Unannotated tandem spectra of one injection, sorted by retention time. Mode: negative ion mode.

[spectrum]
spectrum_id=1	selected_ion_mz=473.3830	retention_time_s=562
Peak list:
219.0893 <20>; 457.3562 <17>; 473.3811 <100>

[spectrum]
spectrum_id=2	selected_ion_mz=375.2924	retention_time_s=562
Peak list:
299.0443 <100>

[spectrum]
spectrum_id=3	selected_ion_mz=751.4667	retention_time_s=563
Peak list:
126.9045 <23>; 751.4637 <100>

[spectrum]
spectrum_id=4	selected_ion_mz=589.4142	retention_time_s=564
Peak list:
112.9863 <38>; 239.2038 <56>; 255.2345 <22>; 257.2128 <43>;
349.2058 <62>; 533.3484 <30>; 534.3481 <20>; 589.4153 <100>

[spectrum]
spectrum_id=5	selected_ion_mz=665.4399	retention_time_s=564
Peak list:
363.1880 <34>; 532.3666 <38>; 601.4391 <32>; 601.4583 <41>;
602.4542 <38>; 617.4785 <100>; 618.4924 <99>; 619.4789 <83>;
620.4919 <32>; 665.4444 <78>

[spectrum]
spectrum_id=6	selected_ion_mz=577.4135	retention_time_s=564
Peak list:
227.1994 <21>; 243.1971 <45>; 244.2021 <11>; 257.2082 <26>;
319.1963 <11>; 349.2087 <18>; 575.4531 <15>; 577.4149 <100>

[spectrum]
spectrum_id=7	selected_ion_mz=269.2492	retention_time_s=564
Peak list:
269.2482 <100>

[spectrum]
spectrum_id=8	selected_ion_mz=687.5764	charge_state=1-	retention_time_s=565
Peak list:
641.5688 <100>

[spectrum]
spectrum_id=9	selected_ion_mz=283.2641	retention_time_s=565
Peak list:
221.0672 <15>; 283.2611 <100>

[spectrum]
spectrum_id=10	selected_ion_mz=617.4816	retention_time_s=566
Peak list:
363.1894 <28>; 364.1816 <21>; 365.1839 <24>; 531.3724 <100>;
532.3681 <26>; 601.4506 <59>; 602.4518 <49>; 603.4445 <23>;
617.4856 <22>

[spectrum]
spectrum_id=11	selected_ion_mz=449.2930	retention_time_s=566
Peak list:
363.1867 <100>; 364.1872 <18>; 433.2634 <68>; 434.2621 <21>

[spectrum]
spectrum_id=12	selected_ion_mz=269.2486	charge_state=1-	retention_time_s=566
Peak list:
269.2480 <100>

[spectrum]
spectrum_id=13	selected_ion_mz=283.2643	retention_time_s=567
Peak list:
282.2516 <24>; 283.2649 <100>

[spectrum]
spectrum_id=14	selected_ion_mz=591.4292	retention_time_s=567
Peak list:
117.0187 <4>; 257.2129 <100>; 258.2144 <11>; 283.2663 <4>;
333.2112 <14>; 533.3484 <10>; 591.4283 <37>

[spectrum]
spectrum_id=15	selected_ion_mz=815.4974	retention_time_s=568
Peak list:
126.9044 <16>; 255.2329 <52>; 279.2352 <18>; 281.2480 <42>;
491.3181 <14>; 491.3262 <14>; 755.5705 <13>; 815.5007 <100>

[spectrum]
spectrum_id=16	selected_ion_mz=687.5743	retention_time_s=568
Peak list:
641.5738 <100>

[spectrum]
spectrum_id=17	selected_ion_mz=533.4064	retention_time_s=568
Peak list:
126.9047 <30>; 161.1025 <5>; 213.1844 <5>; 312.2932 <4>;
473.3849 <100>; 474.3885 <35>; 475.3871 <19>

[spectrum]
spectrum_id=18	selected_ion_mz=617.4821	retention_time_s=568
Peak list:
363.1839 <100>; 531.3716 <76>; 532.3769 <31>; 601.4310 <41>;
601.4498 <45>; 602.4568 <31>; 617.4912 <53>

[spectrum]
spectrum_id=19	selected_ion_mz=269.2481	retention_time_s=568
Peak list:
269.2481 <100>

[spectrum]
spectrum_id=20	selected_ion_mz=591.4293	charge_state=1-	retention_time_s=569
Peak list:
116.9263 <6>; 161.0979 <4>; 241.2188 <7>; 257.2122 <100>;
258.2141 <11>; 333.2101 <6>; 349.2032 <15>; 350.2063 <3>;
533.3498 <4>; 581.9075 <3>; 591.4305 <47>

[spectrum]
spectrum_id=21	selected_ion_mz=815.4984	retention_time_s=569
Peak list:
124.9889 <11>; 255.2316 <25>; 256.2360 <16>; 279.2329 <39>;
281.2494 <33>; 491.3203 <17>; 491.3554 <11>; 492.3299 <11>;
755.5656 <18>; 815.4990 <100>

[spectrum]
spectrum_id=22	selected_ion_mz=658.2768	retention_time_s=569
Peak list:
284.2598 <100>

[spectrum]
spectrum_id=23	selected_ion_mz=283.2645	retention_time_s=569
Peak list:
282.2509 <35>; 283.2667 <100>

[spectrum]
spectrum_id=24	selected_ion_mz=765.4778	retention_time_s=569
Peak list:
529.2570 <24>; 763.4619 <8>; 765.4741 <100>

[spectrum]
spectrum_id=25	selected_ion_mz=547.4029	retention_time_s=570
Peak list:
172.8422 <22>; 213.1870 <100>; 227.2027 <40>; 319.1975 <11>;
333.2090 <32>; 334.2142 <10>; 547.4062 <70>

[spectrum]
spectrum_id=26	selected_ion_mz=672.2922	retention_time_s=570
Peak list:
284.2616 <100>

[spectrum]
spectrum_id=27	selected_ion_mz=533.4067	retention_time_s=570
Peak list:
126.9055 <18>; 213.1854 <3>; 319.1969 <3>; 329.2925 <4>;
473.3858 <100>; 474.3871 <30>; 475.3817 <9>

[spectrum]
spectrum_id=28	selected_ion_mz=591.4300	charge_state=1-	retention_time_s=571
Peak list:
161.1020 <4>; 241.2188 <23>; 243.1976 <3>; 257.2130 <67>;
258.2169 <15>; 333.2111 <4>; 349.2065 <39>; 350.2132 <4>;
533.3569 <6>; 589.4108 <3>; 591.4304 <100>

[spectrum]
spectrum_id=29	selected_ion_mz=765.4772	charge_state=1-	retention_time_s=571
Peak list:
126.9010 <3>; 225.0085 <5>; 253.2180 <3>; 529.2604 <9>;
763.4616 <8>; 765.4810 <100>

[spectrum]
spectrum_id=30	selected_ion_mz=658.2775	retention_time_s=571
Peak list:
116.5966 <79>; 126.9030 <87>; 611.3298 <100>

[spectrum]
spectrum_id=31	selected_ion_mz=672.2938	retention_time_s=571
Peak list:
265.9954 <34>; 282.2824 <49>; 284.2608 <100>; 448.2492 <30>;
468.2596 <45>; 542.3856 <40>

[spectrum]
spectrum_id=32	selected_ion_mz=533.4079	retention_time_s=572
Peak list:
126.9063 <10>; 473.3852 <100>; 474.3882 <29>; 475.3832 <7>

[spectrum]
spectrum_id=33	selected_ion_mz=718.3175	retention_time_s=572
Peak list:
284.2941 <12>; 312.2901 <100>

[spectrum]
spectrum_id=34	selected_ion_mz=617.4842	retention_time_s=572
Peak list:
126.9045 <28>; 363.1850 <74>; 364.1886 <59>; 531.3707 <100>;
532.3766 <32>; 533.3685 <42>; 601.4519 <87>; 602.4497 <62>;
617.4810 <39>

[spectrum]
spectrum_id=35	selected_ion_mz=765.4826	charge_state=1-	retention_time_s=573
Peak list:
225.0068 <1>; 765.4830 <100>

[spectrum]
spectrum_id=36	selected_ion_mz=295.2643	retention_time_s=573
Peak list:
295.2641 <100>

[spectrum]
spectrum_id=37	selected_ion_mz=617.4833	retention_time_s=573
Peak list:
363.1844 <63>; 364.1882 <32>; 531.3739 <88>; 532.3614 <24>;
532.3765 <23>; 601.4532 <100>; 602.4537 <52>; 603.4419 <23>;
617.4822 <34>

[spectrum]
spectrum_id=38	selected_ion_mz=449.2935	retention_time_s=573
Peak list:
363.1841 <77>; 364.1893 <39>; 365.1845 <12>; 405.2872 <12>;
433.2644 <100>; 434.2653 <22>

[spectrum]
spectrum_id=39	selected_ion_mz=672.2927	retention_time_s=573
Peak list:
282.2817 <43>; 284.2618 <100>; 340.3285 <31>; 488.2627 <31>

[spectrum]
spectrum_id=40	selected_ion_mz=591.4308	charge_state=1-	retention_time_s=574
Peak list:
161.0992 <3>; 241.2178 <26>; 257.2138 <18>; 258.2172 <6>;
349.2059 <27>; 350.2139 <4>; 351.2059 <3>; 591.4299 <100>

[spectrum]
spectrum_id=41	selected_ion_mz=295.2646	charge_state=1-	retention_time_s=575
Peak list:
295.2647 <100>

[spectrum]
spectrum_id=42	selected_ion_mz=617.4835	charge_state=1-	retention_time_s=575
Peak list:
363.1843 <57>; 531.3747 <100>; 532.3704 <32>; 601.4500 <90>;
602.4568 <25>; 603.4501 <14>; 617.4785 <38>

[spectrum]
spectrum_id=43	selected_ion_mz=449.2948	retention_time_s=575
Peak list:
363.1843 <100>; 433.2641 <66>; 434.2599 <17>; 435.2614 <15>

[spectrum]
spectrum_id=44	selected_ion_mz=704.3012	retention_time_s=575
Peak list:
312.2870 <25>; 641.5677 <25>; 642.5717 <100>; 643.5790 <57>;
644.5710 <34>

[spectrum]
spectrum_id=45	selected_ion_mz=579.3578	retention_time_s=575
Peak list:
161.0267 <95>; 223.0216 <100>

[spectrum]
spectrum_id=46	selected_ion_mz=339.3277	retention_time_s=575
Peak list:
295.2652 <28>; 339.3287 <100>

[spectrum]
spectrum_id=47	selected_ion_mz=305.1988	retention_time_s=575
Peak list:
148.0013 <44>; 219.0881 <100>; 221.0866 <39>; 289.1653 <69>;
305.1982 <63>

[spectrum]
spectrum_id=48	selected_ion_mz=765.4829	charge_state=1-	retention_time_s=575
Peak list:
765.4828 <100>; 765.6933 <1>

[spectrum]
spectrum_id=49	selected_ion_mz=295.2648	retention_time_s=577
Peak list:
295.2644 <100>

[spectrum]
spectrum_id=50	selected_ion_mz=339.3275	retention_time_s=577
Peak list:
339.2805 <7>; 339.3280 <100>

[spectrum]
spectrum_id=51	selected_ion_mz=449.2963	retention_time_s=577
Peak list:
249.1133 <10>; 363.1839 <100>; 364.1892 <32>; 433.2632 <55>;
434.2706 <15>

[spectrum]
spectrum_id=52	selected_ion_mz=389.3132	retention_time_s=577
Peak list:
329.2865 <100>

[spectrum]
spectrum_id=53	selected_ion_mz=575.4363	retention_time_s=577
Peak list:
227.2032 <13>; 239.2020 <18>; 241.2177 <46>; 321.1785 <22>;
333.2125 <76>; 334.2126 <15>; 575.4392 <100>

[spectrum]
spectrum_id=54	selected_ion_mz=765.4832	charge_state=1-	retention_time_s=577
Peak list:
225.0092 <1>; 765.4827 <100>

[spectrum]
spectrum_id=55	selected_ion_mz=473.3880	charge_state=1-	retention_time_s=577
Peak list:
219.0875 <31>; 457.3559 <27>; 473.3865 <100>

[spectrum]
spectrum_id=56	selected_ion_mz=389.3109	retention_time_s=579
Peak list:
295.2637 <100>; 329.2856 <89>

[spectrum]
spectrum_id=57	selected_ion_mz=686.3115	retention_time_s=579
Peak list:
312.2917 <34>; 313.2936 <25>; 496.2726 <27>; 641.5700 <100>

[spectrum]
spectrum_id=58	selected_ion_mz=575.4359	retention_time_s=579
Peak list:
239.2029 <46>; 241.2101 <47>; 241.2193 <58>; 242.2161 <28>;
321.1692 <27>; 333.2115 <49>; 575.4330 <100>

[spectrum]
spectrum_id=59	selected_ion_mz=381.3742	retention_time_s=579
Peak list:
381.3737 <100>

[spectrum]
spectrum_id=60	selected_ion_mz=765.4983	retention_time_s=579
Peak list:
225.0076 <100>

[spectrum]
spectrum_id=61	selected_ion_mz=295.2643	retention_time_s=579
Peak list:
295.2640 <100>

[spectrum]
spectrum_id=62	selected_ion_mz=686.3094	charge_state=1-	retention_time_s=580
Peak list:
312.2891 <53>; 338.2668 <20>; 476.2749 <20>; 496.2828 <25>;
641.5730 <100>; 651.5005 <29>

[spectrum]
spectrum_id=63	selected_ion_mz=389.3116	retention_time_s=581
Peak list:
329.2849 <100>; 330.2775 <33>

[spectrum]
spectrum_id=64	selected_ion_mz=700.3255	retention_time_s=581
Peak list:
305.0020 <7>; 312.2908 <100>; 313.2966 <22>; 365.0177 <9>;
456.2698 <8>; 476.2747 <19>; 496.2786 <14>; 516.2924 <9>;
541.2812 <7>; 641.5738 <70>; 642.5753 <19>

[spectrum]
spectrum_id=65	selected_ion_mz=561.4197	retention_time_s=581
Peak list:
227.2025 <93>; 228.2074 <20>; 241.2132 <36>; 319.1921 <12>;
333.2127 <22>; 334.2148 <10>; 501.4160 <16>; 561.4217 <100>

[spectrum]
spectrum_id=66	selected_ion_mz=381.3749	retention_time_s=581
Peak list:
381.3749 <100>

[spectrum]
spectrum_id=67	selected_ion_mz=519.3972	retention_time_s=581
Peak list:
126.9054 <9>; 473.3846 <100>; 474.3921 <40>; 475.3803 <9>

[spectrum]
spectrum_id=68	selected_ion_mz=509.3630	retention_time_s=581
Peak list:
363.1888 <100>

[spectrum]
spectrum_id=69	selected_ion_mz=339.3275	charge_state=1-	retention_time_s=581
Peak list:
295.2600 <6>; 339.3277 <100>

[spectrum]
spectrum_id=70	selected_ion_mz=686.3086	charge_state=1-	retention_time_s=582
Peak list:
134.8964 <20>; 312.2915 <100>; 313.2954 <33>; 641.5681 <69>;
642.5800 <18>

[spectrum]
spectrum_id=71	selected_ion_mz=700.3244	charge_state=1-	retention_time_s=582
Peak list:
312.2909 <100>; 313.2955 <17>; 456.2732 <13>; 457.2688 <6>;
476.2772 <13>; 477.2802 <5>; 496.2850 <13>; 498.2867 <4>;
516.2922 <5>; 540.2651 <8>; 641.5750 <48>; 642.5758 <11>

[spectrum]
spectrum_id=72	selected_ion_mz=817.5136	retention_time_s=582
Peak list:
112.9865 <16>; 126.9052 <29>; 255.2295 <15>; 339.3276 <17>;
491.3195 <24>; 817.5182 <100>

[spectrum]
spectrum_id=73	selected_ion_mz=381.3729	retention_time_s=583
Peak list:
381.3740 <100>

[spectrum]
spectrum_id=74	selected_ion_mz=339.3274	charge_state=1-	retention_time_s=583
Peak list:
295.2633 <2>; 339.3268 <100>

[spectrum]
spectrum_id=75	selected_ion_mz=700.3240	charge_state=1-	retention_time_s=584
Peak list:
305.0048 <4>; 312.2902 <100>; 313.2940 <21>; 436.2614 <4>;
456.2699 <9>; 476.2775 <23>; 477.2837 <4>; 496.2811 <13>;
516.2883 <13>; 517.2902 <4>; 540.2703 <6>; 560.2805 <4>;
641.5764 <33>; 642.5731 <9>

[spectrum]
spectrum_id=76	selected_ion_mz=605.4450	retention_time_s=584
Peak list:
126.9009 <12>; 302.2200 <10>; 349.2078 <29>; 363.2205 <24>;
605.4431 <100>

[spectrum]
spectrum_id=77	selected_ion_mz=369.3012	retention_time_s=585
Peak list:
228.2062 <100>

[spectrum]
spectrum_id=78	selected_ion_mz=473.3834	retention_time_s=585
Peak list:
473.3861 <100>

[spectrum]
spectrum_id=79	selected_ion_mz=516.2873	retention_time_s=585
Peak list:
365.1631 <68>; 473.3854 <100>

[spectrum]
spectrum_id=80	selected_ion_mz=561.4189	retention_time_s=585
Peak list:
186.0452 <23>; 213.1846 <31>; 227.2015 <100>; 241.2186 <89>;
333.2051 <22>; 335.2038 <25>; 493.2621 <21>; 502.4133 <27>;
561.4186 <70>

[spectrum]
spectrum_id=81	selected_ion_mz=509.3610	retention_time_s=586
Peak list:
363.1915 <100>

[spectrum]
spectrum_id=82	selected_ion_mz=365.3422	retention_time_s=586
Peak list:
305.1975 <50>; 365.3412 <100>

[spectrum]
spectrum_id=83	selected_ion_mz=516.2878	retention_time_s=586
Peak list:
191.0727 <100>

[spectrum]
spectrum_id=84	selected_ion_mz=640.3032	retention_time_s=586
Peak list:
161.1010 <100>

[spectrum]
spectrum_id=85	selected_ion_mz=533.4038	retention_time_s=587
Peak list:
126.9051 <5>; 219.0863 <3>; 286.0299 <3>; 473.3845 <100>;
474.3892 <40>; 475.3863 <6>

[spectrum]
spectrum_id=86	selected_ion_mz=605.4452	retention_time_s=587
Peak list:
349.2061 <13>; 605.4454 <100>

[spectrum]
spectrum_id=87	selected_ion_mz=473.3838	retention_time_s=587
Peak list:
457.3551 <10>; 473.3852 <100>

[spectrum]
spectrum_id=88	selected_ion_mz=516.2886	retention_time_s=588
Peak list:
473.3861 <100>

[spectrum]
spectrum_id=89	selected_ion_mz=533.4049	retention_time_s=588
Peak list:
126.9035 <5>; 473.3830 <100>; 474.3863 <42>; 475.3849 <11>

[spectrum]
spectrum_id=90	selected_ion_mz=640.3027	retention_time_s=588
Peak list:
397.2642 <100>

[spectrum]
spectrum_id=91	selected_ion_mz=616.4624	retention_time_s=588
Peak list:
363.1843 <100>; 531.3707 <91>; 532.3759 <27>; 601.4546 <67>;
616.4611 <82>

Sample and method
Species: Asparagopsis taxiformis
Acquired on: Bruker timsTOF
Sample: sampling year: 2023; time: Summer; material: gametophyte thalli; chromatography: Reversed phase; Phenomenex Kinetex C18 (50 x 2.1mm,1.7um); site: Shikmona; temp: 28
Data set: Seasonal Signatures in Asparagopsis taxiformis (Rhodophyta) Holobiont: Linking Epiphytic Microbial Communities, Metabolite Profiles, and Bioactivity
